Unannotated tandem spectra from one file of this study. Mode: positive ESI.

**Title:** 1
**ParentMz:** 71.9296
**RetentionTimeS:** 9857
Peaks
71.9292:9999
57.0582:7482
56.0476:2611
55.9573:3813
55.9348:6737
55.0553:345
53.0381:1756
44.0495:3974
42.0343:9929
41.0400:1308
40.1008:418

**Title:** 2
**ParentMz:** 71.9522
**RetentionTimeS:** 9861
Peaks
71.9515:9999
57.0579:3227
56.9343:210
56.0495:1847
55.9338:5327
55.0544:2519
42.0339:3723

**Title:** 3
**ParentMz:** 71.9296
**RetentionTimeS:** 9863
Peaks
71.9296:9999
57.0565:4489
55.9564:1765
55.9344:6952
55.0545:2573
42.0345:3862
40.3233:348
40.1072:276

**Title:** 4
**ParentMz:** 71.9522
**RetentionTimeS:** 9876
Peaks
71.9525:7459
70.0655:4617
57.0560:8020
56.2360:753
55.9348:6168
55.0541:3841
44.0509:6513
42.4918:383
42.0342:9999

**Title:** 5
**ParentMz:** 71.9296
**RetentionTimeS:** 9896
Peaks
71.9285:9999
57.0576:3642
56.0497:1678
55.9349:6762
55.0532:1882
42.0607:337
42.0346:9926

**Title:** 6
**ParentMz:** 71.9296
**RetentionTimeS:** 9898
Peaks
71.9293:4943
57.1759:373
57.0888:271
57.0576:8774
56.0491:1036
55.9570:626
55.9348:9999
44.0545:211
43.9525:3896
43.4552:1866
42.0358:1964

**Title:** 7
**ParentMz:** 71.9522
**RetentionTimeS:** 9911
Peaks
71.9515:9768
57.3359:242
57.0583:375
56.0503:3819
55.9348:9999
55.0549:2150
53.9385:1877
44.0508:1339
43.9516:940
42.0343:6281

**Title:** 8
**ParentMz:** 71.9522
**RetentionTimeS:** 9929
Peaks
71.9525:3034
57.0564:2361
56.0496:3806
55.9343:9999
55.0551:2531
44.0508:5908
42.0336:3418

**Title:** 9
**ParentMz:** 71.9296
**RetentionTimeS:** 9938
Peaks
71.9297:9999
57.0551:178
56.0488:2082
55.9343:2512
55.0542:3986
49.5790:119
44.0909:220
44.0497:249
43.9529:1186
42.0344:1379

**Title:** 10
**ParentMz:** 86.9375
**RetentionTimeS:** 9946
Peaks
70.9421:4682
69.9669:242
69.9344:9999
56.9439:852
53.9395:1307
45.0531:231
41.9583:567

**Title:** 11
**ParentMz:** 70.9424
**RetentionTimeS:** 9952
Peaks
70.9420:6191
55.9342:1072
53.9390:9999

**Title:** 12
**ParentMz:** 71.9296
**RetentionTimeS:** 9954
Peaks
71.9289:9169
57.0576:9999
56.2672:250
55.9572:241
55.9345:2951
55.0548:2203
44.0506:1637
42.0349:5746

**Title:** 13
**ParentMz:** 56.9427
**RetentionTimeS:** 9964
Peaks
56.9650:1100
56.9425:2522
56.0515:51
55.9348:9999

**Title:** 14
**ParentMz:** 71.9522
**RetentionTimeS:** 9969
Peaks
71.9514:9999
57.0576:3650
56.9738:138
56.9343:385
56.3744:929
56.0854:134
56.0481:450
55.9562:1042
55.9338:3630
55.0838:131
55.0546:4047
53.9388:439
43.9505:224

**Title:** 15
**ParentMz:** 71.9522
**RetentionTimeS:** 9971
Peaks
71.9518:9999
70.0644:356
57.0572:994
56.0491:1647
55.9583:742
55.9354:4975
55.0530:521
44.0487:1883
42.0335:1398

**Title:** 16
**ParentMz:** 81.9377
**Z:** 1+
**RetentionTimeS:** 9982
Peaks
67.0409:9999
66.0469:7382
53.0388:5632

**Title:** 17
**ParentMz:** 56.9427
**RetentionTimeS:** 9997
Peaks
56.9974:71
56.9648:1468
56.9427:2697
55.9349:9999

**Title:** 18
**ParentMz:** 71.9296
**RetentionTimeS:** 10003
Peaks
71.9295:9013
57.4367:331
57.1695:914
57.0570:3598
56.4346:445
56.0498:1127
55.9550:1143
55.9349:9999
55.0534:1490
44.1418:401
44.0495:1581
42.0333:1210

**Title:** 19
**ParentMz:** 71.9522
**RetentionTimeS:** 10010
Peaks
71.9512:9999
70.0648:1279
57.0587:5699
55.9349:7687
55.1945:232
55.0846:388
55.0549:7475
42.0350:307

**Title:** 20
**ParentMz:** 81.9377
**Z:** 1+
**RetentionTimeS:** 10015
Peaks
81.9353:5400
67.0409:4533
53.0663:429
53.0376:9999

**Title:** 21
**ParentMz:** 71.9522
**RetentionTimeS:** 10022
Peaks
71.9526:9999
57.1760:210
57.0913:139
57.0572:4597
56.3173:224
56.0790:174
56.0493:5165
55.9348:5854
53.0664:180
53.0394:2457
44.0508:1297
44.0081:868
42.0340:4646
40.0603:475
40.0160:753

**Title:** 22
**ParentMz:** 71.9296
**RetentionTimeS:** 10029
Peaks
71.9298:5542
57.0942:358
57.0585:9722
56.0509:1349
55.9569:3771
55.9347:5083
55.0541:746
42.1176:391
42.0575:661
42.0345:9999
40.0282:566

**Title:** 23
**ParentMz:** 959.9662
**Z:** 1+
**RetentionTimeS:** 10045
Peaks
959.9633:9999
921.7183:644
914.7484:182
914.6487:1841
880.4228:1494

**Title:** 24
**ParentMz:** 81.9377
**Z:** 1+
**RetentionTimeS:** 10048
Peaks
81.9357:6323
79.9422:7182
53.0663:499
53.0391:8803
43.0403:5048
41.0637:370
41.0400:9999
40.0311:8310

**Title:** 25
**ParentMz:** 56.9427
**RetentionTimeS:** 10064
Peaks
57.0517:77
56.9653:1280
56.9423:2844
56.9343:998
55.9349:9999

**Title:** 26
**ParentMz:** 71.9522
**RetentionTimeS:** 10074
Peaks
71.9517:9999
70.0635:462
57.0582:3767
56.0490:1360
55.9701:191
55.9556:1310
55.9341:2331
55.0536:1092
53.0375:1280
44.0507:1857
42.0335:5952
41.0978:164

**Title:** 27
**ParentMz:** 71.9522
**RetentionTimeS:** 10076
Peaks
71.9521:9999
57.0577:3891
56.1473:189
56.0497:3144
55.9675:102
55.9342:2173
55.0537:2409
44.0489:1056
43.9513:581
43.0539:1535
43.0407:549
42.0344:421
40.2293:291
40.1579:273
40.0811:145
40.0745:599

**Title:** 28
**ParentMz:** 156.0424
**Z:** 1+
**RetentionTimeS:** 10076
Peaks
114.9481:3257
112.0525:6923
82.9414:8598
82.0636:9628
80.9433:8837
72.9381:9999
52.9403:7421
51.9393:8280

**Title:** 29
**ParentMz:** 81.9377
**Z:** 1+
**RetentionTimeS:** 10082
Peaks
59.2926:1024
53.0389:9999

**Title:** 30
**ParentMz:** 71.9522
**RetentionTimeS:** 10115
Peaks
71.9524:9999
57.3074:419
57.0891:181
57.0577:6899
56.1732:272
56.0846:182
56.0495:6601
55.9571:1404
55.9355:3296
55.1435:262
55.0549:3935
53.9396:3042
43.0796:143
43.0539:2898
42.0345:6987

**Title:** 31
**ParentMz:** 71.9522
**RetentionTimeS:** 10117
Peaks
71.9503:9018
70.0651:1922
56.0493:4631
55.9583:2942
55.9343:4782
55.0540:9999
53.0390:1222
42.0331:1723
41.0379:1141

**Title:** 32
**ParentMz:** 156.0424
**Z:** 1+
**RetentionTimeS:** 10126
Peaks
109.9946:462
109.9635:5727
102.1315:514
102.1008:8085
96.9392:3520
85.0636:4873
72.9644:589
72.9376:9999
70.0632:3283
68.9357:8520
58.0894:635
58.0663:6518
44.0512:4318

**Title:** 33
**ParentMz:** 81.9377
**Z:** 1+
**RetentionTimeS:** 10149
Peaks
55.9343:5004
41.0381:9999

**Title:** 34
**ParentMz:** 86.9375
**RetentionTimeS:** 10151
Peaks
70.9417:9999
69.9359:7538
56.9427:5629
53.9394:4758
45.0536:1809
44.0655:551
44.0512:3667
42.9654:1378

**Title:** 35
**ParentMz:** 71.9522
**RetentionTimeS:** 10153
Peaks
71.9515:9999
57.0577:8678
56.1238:298
56.0493:3908
55.9579:3248
55.9345:8480
55.0550:2945
53.0386:1268
44.0497:4175
44.0123:1545
43.9516:3376
42.0342:9115

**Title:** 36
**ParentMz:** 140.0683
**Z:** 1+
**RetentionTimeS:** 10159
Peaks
140.0697:1780
121.9525:923
98.9405:779
96.0766:1957
95.9711:1688
83.9359:4689
80.9441:1748
79.9475:896
70.9420:1016
69.0592:444
69.0332:915
67.9339:260
66.9386:313
57.9355:1308
56.9414:320
56.0148:279
54.9471:9999
52.9982:907
51.9405:2944

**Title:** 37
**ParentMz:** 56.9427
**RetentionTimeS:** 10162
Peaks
56.9653:1409
56.9428:3447
55.9350:9999

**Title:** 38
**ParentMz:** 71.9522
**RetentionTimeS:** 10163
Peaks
71.9520:9999
57.0569:2339
56.0490:1418
55.9582:2048
55.9351:4336
44.0749:187
44.0494:4206

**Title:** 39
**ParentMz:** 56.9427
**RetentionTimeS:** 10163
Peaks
56.9426:9999
42.0336:230

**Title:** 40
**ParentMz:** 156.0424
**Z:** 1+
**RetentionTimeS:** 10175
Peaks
98.9580:2353
96.9354:2959
82.9396:7948
56.9401:754
52.9601:902
52.9400:9999

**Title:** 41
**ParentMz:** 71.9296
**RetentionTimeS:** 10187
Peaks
71.9295:9999
70.0644:6034
57.0572:5806
56.0497:6441
55.9572:3050
55.9340:4577
55.0542:2659
42.0344:5988
40.4009:817

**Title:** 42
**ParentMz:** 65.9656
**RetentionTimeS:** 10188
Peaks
65.9656:9999
56.9633:441
40.0192:646

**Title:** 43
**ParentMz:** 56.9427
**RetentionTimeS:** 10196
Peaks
56.9422:9999
42.0333:387

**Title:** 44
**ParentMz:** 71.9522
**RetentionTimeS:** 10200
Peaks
71.9516:9999
70.0638:1080
57.0583:5292
56.9631:153
56.0501:2383
55.9568:801
55.9347:3020
55.0559:248
44.0726:115
44.0491:3042
42.1297:207
42.0333:1555
40.0121:503

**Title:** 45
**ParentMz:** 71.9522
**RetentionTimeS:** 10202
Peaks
71.9512:9999
57.0583:8876
56.0499:8197
55.9576:3364
55.9347:4724
55.0555:5927
43.9523:1437

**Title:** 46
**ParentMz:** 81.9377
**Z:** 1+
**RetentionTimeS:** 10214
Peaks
55.9315:3421
49.9862:2159
41.0400:7691
40.9882:9999

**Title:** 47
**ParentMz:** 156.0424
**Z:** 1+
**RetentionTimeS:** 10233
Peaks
156.0424:6157
128.1586:277
128.1396:445
128.1062:6415
114.9477:991
96.9620:1363
96.9384:2456
86.9449:1673
85.9427:714
81.9353:1349
76.0250:4787
72.9357:2729
70.9579:9960
70.9417:1296
68.9670:619
68.9343:9999
67.9348:2036
52.9472:5927
44.0598:2468

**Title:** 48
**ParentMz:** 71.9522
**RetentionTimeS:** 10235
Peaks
71.9512:9999
70.0643:742
57.0572:2890
56.2098:187
56.0487:695
55.9566:1418
55.9349:3017
55.0542:2946
44.0497:2486
43.9519:441
42.0346:2092
40.0479:207

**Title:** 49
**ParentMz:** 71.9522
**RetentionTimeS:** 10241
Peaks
71.9529:9999
57.0584:2044
56.0718:204
56.0505:2224
55.9576:1129
55.9342:3679
55.0549:2159
44.0490:1855
42.0340:2297

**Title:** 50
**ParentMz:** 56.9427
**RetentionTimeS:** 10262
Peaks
56.9425:9999
41.0262:438

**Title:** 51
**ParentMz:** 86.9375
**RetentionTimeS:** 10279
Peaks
70.9420:5766
70.0644:1606
69.9639:274
69.9336:9999
57.0570:812
55.9339:1289
53.9389:311
45.0339:1922

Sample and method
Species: Homo sapiens
MS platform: 6545 Q-TOF LC/MS
Dose: 20 uL injection
Title: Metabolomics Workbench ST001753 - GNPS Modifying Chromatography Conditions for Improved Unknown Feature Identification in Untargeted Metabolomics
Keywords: GNPS
MassIVE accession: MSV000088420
